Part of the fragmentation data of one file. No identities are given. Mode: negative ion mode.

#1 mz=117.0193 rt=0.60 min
mz  Int.
117.0194  100

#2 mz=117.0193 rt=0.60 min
mz  Int.
73.0292  100

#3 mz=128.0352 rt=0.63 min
mz  Int.
128.0353  100

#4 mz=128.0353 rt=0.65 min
mz  Int.
82.0298  4
128.0355  100

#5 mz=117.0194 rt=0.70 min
mz  Int.
73.0292  100

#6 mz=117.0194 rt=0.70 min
mz  Int.
73.0294  100

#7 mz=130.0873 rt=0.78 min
mz  Int.
130.0873  100

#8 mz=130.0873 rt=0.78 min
mz  Int.
61.9880  19
130.0874  100

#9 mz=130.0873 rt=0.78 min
mz  Int.
61.9880  100
130.0872  27

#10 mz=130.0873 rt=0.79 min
mz  Int.
61.9881  30
130.0875  100

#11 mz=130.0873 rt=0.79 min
mz  Int.
61.9880  82
130.0874  100

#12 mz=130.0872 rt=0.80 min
mz  Int.
61.9879  65
130.0874  100

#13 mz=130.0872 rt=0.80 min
mz  Int.
61.9879  100
130.0873  34

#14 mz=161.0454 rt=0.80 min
mz  Int.
161.0454  100

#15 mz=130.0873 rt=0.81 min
mz  Int.
61.9880  39
130.0874  100

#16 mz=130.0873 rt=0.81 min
mz  Int.
61.9880  100
130.0874  91

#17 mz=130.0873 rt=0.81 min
mz  Int.
61.9880  26
130.0875  100

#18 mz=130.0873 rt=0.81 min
mz  Int.
61.9880  90
130.0875  100

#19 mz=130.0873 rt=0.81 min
mz  Int.
61.9880  100
130.0873  98

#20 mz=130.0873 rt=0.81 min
mz  Int.
61.9880  27
130.0876  100

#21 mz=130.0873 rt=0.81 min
mz  Int.
61.9880  100
130.0871  33

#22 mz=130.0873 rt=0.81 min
mz  Int.
61.9880  99
130.0875  100

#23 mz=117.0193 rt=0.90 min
mz  Int.
73.0292  100

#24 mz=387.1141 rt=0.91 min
mz  Int.
341.1087  100
387.1143  11

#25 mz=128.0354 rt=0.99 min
mz  Int.
91.0036  100
96.9601  37
96.9696  10
102.9569  7
112.9857  92
117.0194  4
120.9965  7
128.0354  9

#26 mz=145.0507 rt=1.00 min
mz  Int.
145.0507  100

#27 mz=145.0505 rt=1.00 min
mz  Int.
145.0503  100

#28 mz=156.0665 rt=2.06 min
mz  Int.
156.0664  100

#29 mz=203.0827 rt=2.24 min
mz  Int.
116.0507  54
203.0828  100

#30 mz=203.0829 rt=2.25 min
mz  Int.
203.0829  100

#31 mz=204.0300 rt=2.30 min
mz  Int.
204.0300  100

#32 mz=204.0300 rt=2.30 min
mz  Int.
160.0404  100
204.0301  28

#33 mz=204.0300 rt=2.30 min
mz  Int.
160.0400  100
204.0297  27

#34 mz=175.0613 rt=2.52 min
mz  Int.
175.0614  100

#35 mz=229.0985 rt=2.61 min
mz  Int.
229.0986  100

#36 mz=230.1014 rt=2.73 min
mz  Int.
230.1016  100

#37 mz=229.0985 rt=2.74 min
mz  Int.
229.0984  100

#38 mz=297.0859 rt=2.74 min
mz  Int.
229.0985  100
297.0859  29

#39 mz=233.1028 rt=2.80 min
mz  Int.
83.0501  100

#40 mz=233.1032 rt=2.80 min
mz  Int.
233.1033  100

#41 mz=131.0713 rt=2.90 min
mz  Int.
85.0659  100
131.0714  75

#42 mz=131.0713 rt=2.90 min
mz  Int.
85.0658  100
131.0714  77

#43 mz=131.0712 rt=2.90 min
mz  Int.
85.0657  100
131.0713  76

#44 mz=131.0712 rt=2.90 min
mz  Int.
85.0657  100
131.0714  76

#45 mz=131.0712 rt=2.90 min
mz  Int.
85.0657  100
131.0711  87

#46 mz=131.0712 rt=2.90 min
mz  Int.
85.0656  100
131.0714  83

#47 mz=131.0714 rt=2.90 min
mz  Int.
85.0658  100
131.0714  76

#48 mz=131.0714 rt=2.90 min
mz  Int.
85.0659  100
131.0715  86

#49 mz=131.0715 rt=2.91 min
mz  Int.
131.0716  100

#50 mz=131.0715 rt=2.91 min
mz  Int.
85.0659  100
131.0716  74

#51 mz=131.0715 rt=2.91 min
mz  Int.
85.0659  100
131.0716  79

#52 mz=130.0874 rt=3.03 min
mz  Int.
61.9880  100
130.0874  23

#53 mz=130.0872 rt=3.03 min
mz  Int.
61.9880  100
130.0872  25

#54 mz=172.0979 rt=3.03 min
mz  Int.
130.0873  100
172.0980  24

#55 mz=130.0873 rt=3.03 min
mz  Int.
61.9881  100
130.0874  24

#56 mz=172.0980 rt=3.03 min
mz  Int.
130.0875  100
172.0981  24

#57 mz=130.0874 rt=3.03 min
mz  Int.
61.9881  100
130.0875  25

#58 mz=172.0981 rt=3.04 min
mz  Int.
130.0875  100
172.0982  25

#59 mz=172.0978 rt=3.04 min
mz  Int.
130.0873  100
172.0978  25

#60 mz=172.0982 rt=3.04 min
mz  Int.
130.0876  100
172.0982  26

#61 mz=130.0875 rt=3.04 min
mz  Int.
61.9880  100
130.0876  30

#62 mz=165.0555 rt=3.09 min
mz  Int.
165.0555  100

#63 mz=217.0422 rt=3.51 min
mz  Int.
217.0422  100

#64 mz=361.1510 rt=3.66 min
mz  Int.
361.1511  100

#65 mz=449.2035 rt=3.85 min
mz  Int.
449.2036  100

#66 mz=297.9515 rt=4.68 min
mz  Int.
80.9166  45
229.9643  100

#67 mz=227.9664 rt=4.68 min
mz  Int.
227.9665  100

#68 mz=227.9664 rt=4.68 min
mz  Int.
78.9187  100
227.9664  39

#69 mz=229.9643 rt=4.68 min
mz  Int.
80.9166  100
185.9744  6
229.9643  35

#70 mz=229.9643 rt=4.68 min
mz  Int.
80.9166  100
185.9745  6
229.9644  40

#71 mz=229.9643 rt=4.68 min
mz  Int.
80.9167  100
229.9646  42

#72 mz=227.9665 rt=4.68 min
mz  Int.
78.9187  100
227.9668  36

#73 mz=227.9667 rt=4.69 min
mz  Int.
78.9188  100
227.9668  39

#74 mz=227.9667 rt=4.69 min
mz  Int.
78.9187  100
227.9670  28
